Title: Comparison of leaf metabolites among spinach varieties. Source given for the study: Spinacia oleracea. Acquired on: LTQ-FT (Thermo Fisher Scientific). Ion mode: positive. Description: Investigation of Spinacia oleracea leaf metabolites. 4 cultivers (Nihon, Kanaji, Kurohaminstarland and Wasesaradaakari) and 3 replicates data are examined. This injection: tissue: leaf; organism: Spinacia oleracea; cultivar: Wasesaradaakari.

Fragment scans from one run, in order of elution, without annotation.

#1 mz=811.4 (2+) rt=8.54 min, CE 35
strong (>30%): 680.2 736.9
medium (5-30%): 666.3 680.9 722.8 728.0 788.3 793.6 1164.5 1165.5 1222.6
weak (<5%): 723.6 738.0 788.9 995.5 1065.4 1066.5 1166.6

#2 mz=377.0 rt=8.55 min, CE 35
strong (>30%): 308.0 309.0

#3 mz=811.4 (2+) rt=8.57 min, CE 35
strong (>30%): 680.2 736.8
medium (5-30%): 666.2 680.9 722.8 728.2 737.4 738.0 788.3 789.0 793.5 1066.5 1164.5 1165.5 1166.5 1222.5
weak (<5%): 723.4 1221.8

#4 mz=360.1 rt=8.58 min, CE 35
strong (>30%): 324.9 328.1 342.9 345.1 346.1
medium (5-30%): 271.6 272.3 288.6 297.1 306.8 315.4 324.2 331.2 341.9
weak (<5%): 198.2 258.9 276.8 284.7

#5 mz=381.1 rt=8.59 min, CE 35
strong (>30%): 312.0 312.9
medium (5-30%): 362.9
weak (<5%): 201.1

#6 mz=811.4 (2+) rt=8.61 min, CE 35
strong (>30%): 680.4 736.9
medium (5-30%): 666.3 666.9 722.9 727.8 737.9 788.4 793.7 1066.5 1164.5 1165.5 1222.5
weak (<5%): 438.8 681.4 1065.4 1166.5 1223.7

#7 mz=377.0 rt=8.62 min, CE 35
strong (>30%): 309.0
medium (5-30%): 308.0

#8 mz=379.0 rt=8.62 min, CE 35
strong (>30%): 311.0
medium (5-30%): 310.0

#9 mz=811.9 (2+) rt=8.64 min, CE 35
strong (>30%): 680.9 736.7 737.5
medium (5-30%): 666.2 666.8 680.1 681.9 722.6 723.3 788.9 794.1 1164.5 1165.5 1166.6 1222.6 1223.6
weak (<5%): 1066.5 1067.5

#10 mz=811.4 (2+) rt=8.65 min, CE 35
strong (>30%): 680.3 736.8 737.5
medium (5-30%): 666.2 666.9 681.0 722.9 788.5 793.7 1066.5 1164.5 1165.5 1166.5 1222.5
weak (<5%): 727.7 728.5 995.5 1065.5

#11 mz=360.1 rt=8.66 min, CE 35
strong (>30%): 324.7 342.8 345.1 346.2
medium (5-30%): 127.2 180.2 198.3 258.2 272.2 276.9 288.7 292.4 306.8 315.2 323.7 328.1 331.2 342.1

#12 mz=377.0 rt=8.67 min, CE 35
strong (>30%): 309.0
medium (5-30%): 307.9

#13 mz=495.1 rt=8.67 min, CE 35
strong (>30%): 281.2 314.9 319.0 333.0 361.2 362.2 366.0 404.9
medium (5-30%): 273.1 277.2 302.1 303.3 322.4 346.2 365.0 383.0 435.1 476.6

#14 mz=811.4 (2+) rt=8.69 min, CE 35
strong (>30%): 680.5 736.8 737.4
medium (5-30%): 666.5 679.8 722.7 723.4 728.2 788.5 793.6 1065.5 1066.5 1164.5 1165.6 1166.6 1221.7 1222.5
weak (<5%): 681.4

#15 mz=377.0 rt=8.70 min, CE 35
strong (>30%): 308.0 309.0

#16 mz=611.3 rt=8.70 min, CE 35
strong (>30%): 397.2 398.2 399.2 449.2 450.2 579.2
medium (5-30%): 195.2 196.2 197.2 366.2 367.2 369.2 370.3 437.1 438.2 448.2 593.3 594.2

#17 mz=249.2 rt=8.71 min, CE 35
strong (>30%): 173.0
medium (5-30%): 101.1 115.0 117.3 132.3 175.0 231.1
weak (<5%): 86.3 133.2 158.9 177.1 189.1 193.3 221.1

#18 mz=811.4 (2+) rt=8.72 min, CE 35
strong (>30%): 680.4 736.9
medium (5-30%): 666.4 722.8 728.1 788.4 793.7 1066.5 1164.4 1165.4 1222.6
weak (<5%): 681.4 723.6 789.3 995.4 1065.5 1166.6 1223.7

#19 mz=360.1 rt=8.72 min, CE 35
strong (>30%): 324.8 343.0 345.1 346.1
medium (5-30%): 127.3 288.8 306.9 323.7 328.1 329.3 331.1 342.1
weak (<5%): 145.0 297.0 298.1 300.0 305.7 330.3

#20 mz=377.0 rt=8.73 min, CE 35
strong (>30%): 308.0 309.0

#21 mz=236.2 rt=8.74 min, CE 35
strong (>30%): 86.3
medium (5-30%): 87.3

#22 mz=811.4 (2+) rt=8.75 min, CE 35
strong (>30%): 680.2 736.7 737.4
medium (5-30%): 666.0 666.6 681.0 722.8 728.5 788.5 793.7 1066.5 1164.5 1165.6 1166.7 1222.6
weak (<5%): 723.5 995.5 1221.5

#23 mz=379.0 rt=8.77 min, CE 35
strong (>30%): 310.0 311.0

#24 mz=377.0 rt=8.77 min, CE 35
strong (>30%): 308.0 309.0

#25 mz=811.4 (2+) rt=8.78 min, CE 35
strong (>30%): 680.2 736.7 737.4
medium (5-30%): 666.2 666.8 681.0 722.8 728.0 788.4 793.5 1065.4 1066.4 1164.4 1165.5 1166.5 1222.6
weak (<5%): 723.4 1223.5

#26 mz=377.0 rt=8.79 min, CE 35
strong (>30%): 308.0 309.0

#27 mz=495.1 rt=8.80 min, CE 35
strong (>30%): 332.9 361.0 366.1
medium (5-30%): 286.5 301.0 303.4 319.5 346.4 351.1 365.0 373.7 377.3 379.1 404.4 405.3 407.1 449.0 477.3

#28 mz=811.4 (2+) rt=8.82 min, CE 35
strong (>30%): 680.2 736.7 737.4
medium (5-30%): 666.4 681.0 722.8 723.5 788.6 793.2 794.0 995.4 1065.6 1066.6 1164.5 1165.5 1166.6 1222.5
weak (<5%): 728.6

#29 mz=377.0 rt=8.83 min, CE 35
strong (>30%): 308.0 309.0

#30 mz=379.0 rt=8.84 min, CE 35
strong (>30%): 310.1 311.0

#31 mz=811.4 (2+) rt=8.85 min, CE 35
strong (>30%): 680.3 736.8 737.5
medium (5-30%): 666.2 667.0 680.9 722.9 728.0 788.5 793.6 1065.5 1066.5 1164.6 1165.5 1166.5 1221.5 1222.6
weak (<5%): 995.6

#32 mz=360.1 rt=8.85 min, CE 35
strong (>30%): 288.9 324.5 325.1 328.2 342.1 342.8 345.1 346.2
medium (5-30%): 145.1 180.1 198.2 258.1 271.7 279.3 300.1 306.7 319.6 331.1

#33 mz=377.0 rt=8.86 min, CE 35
strong (>30%): 308.0 309.0

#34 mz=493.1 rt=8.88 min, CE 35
strong (>30%): 150.2 317.1 373.5 403.0 428.1 446.9 475.3
medium (5-30%): 160.1 197.4 256.5 297.5 299.0 313.2 363.7 366.1 438.1 449.0 476.0

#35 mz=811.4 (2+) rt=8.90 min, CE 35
strong (>30%): 680.2 736.9
medium (5-30%): 666.2 680.9 722.7 727.9 788.3 788.9 793.5 1066.5 1164.7 1165.6 1166.5 1222.5
weak (<5%): 666.9 723.5 995.5 1065.7

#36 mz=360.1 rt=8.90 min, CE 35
strong (>30%): 324.5 342.8 345.2 346.1
medium (5-30%): 198.1 271.4 289.1 292.5 297.1 306.9 325.2 328.1 331.1 342.1 343.9
weak (<5%): 127.1 248.1 311.1

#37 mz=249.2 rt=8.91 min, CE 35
strong (>30%): 115.1 173.2
medium (5-30%): 100.8 114.2 117.3 132.3 172.4 175.2 189.1 231.0
weak (<5%): 86.3 158.9 174.6 191.0 193.0 203.0 221.2 234.0

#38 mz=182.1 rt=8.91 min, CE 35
strong (>30%): 165.1
medium (5-30%): 136.2

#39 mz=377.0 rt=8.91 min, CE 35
strong (>30%): 308.1 309.1

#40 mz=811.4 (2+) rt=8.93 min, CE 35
strong (>30%): 680.3 736.9
medium (5-30%): 666.3 722.7 728.0 788.2 788.9 793.5 1066.5 1164.6 1165.5 1222.5
weak (<5%): 681.4 723.4 802.0 995.6 1065.4 1166.5

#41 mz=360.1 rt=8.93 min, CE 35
strong (>30%): 345.1 346.1
medium (5-30%): 271.5 272.6 292.6 297.2 324.7 328.1 331.1 342.0 342.8 344.1
weak (<5%): 127.3 279.0 288.8 315.2 324.0 352.4

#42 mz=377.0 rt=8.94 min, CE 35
strong (>30%): 308.0 309.0

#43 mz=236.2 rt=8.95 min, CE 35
strong (>30%): 86.3
medium (5-30%): 87.3

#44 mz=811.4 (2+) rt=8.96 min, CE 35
strong (>30%): 680.2 736.7 737.4
medium (5-30%): 665.8 666.6 680.9 723.0 728.2 788.4 793.7 995.4 1066.5 1164.5 1165.6 1222.6
weak (<5%): 802.0 1065.4 1221.6

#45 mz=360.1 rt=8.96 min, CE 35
strong (>30%): 324.6 345.1 346.2
medium (5-30%): 179.9 198.0 288.9 306.8 328.1 331.0 342.0 342.8
weak (<5%): 127.4 271.0 272.2 292.2 297.2 316.3 341.3

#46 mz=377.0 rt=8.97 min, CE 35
strong (>30%): 308.0 309.0

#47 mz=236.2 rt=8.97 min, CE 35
strong (>30%): 86.3
medium (5-30%): 87.3

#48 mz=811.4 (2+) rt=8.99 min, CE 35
strong (>30%): 680.2 736.7 737.5
medium (5-30%): 666.5 681.0 723.0 788.6 793.8 1066.5 1164.4 1165.5 1166.6 1222.5
weak (<5%): 728.5 794.5 802.2 1065.6 1221.6

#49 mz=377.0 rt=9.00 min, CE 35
strong (>30%): 307.9 309.0

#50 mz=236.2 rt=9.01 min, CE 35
strong (>30%): 86.3
medium (5-30%): 87.3

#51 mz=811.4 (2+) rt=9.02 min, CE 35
strong (>30%): 680.2 736.7 737.4
medium (5-30%): 666.2 681.0 722.8 788.5 793.5 1065.5 1066.5 1164.6 1165.5 1222.6
weak (<5%): 723.4 727.6 994.4 995.5 1166.5

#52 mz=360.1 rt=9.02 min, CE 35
strong (>30%): 324.9 345.0 346.0
medium (5-30%): 271.6 289.0 297.2 307.2 324.2 328.1 331.0 342.2 342.9 344.0
weak (<5%): 163.3 179.8 258.9 276.9 306.5

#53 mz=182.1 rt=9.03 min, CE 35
strong (>30%): 165.1
medium (5-30%): 136.2

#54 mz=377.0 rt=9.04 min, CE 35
strong (>30%): 308.0 309.0

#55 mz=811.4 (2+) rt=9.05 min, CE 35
strong (>30%): 680.5 736.9
medium (5-30%): 666.1 679.9 722.7 788.3 794.0 1066.4 1164.6 1165.5 1222.6
weak (<5%): 667.0 723.4 728.1 789.0 793.3 1065.5 1166.5

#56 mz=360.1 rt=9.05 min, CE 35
strong (>30%): 324.9 342.6 345.1 346.1
medium (5-30%): 180.2 271.8 289.1 306.8 328.2 329.1 331.0 343.9
weak (<5%): 108.2 145.2 288.4 311.0 323.9 341.2

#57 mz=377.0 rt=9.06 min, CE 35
strong (>30%): 308.2 309.0

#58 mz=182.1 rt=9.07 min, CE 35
strong (>30%): 165.1
medium (5-30%): 136.2

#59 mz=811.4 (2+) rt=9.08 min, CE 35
strong (>30%): 680.2 736.8
medium (5-30%): 666.1 680.9 722.7 788.3 789.0 1164.6 1165.5
weak (<5%): 727.8 793.3 794.0 995.5 1065.5 1066.4 1166.6 1221.5 1222.5

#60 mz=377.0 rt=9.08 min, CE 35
strong (>30%): 308.1 309.0

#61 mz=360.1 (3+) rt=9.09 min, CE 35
strong (>30%): 324.8 328.2 342.9 345.1 346.1
medium (5-30%): 163.3 198.1 259.1 271.5 272.1 289.0 293.2 306.9 324.2 331.1 342.3
weak (<5%): 127.3 343.9

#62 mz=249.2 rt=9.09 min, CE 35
strong (>30%): 173.1
medium (5-30%): 114.5 115.2 117.3 175.0 193.2 231.1
weak (<5%): 86.4 101.2 116.6 132.3 189.1 191.0 196.6 213.1 232.3 234.3

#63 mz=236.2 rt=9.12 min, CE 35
strong (>30%): 86.3
medium (5-30%): 87.4

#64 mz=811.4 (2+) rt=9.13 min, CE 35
strong (>30%): 680.5 736.7 737.4
medium (5-30%): 666.2 679.9 722.7 723.5 728.1 788.4 794.0 1065.7 1164.4 1165.5 1166.6 1222.4
weak (<5%): 793.2 1066.5 1221.6

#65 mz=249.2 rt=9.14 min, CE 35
strong (>30%): 115.1 173.3
medium (5-30%): 101.2 114.1 117.1 132.3 172.6 175.1 189.0 193.1 203.0 231.1 234.1
weak (<5%): 100.6 151.1 177.2 182.1 213.3

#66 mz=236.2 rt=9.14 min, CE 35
strong (>30%): 86.3
medium (5-30%): 87.3

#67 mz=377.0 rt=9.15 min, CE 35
strong (>30%): 308.0 309.0

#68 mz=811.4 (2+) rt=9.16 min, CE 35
strong (>30%): 680.2 736.9
medium (5-30%): 666.2 666.9 680.9 722.7 788.5 793.7 1164.7 1165.5 1222.6
weak (<5%): 723.5 738.0 994.5 1065.5 1066.5 1166.6 1223.6

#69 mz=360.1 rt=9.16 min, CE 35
strong (>30%): 324.6 343.0 345.2 346.1
medium (5-30%): 271.3 272.3 279.3 288.8 306.8 328.2 330.9 342.3 344.4
weak (<5%): 153.9 180.1 293.3 304.1 325.4

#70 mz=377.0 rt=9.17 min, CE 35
strong (>30%): 308.0 309.0

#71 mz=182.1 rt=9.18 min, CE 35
strong (>30%): 165.2
medium (5-30%): 136.2

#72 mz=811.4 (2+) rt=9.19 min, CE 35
strong (>30%): 680.2 736.7 737.6
medium (5-30%): 666.2 667.0 680.9 722.8 723.6 788.5 793.3 794.1 1066.5 1164.6 1165.5 1166.5 1222.5
weak (<5%): 681.5 728.7

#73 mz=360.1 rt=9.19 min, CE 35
strong (>30%): 271.5 324.2 324.9 328.1 342.1 342.8 345.1 346.1
medium (5-30%): 127.4 163.1 179.9 272.2 279.1 288.9 297.3 300.1 306.6 331.2

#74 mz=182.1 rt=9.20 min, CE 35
strong (>30%): 165.1
medium (5-30%): 136.2
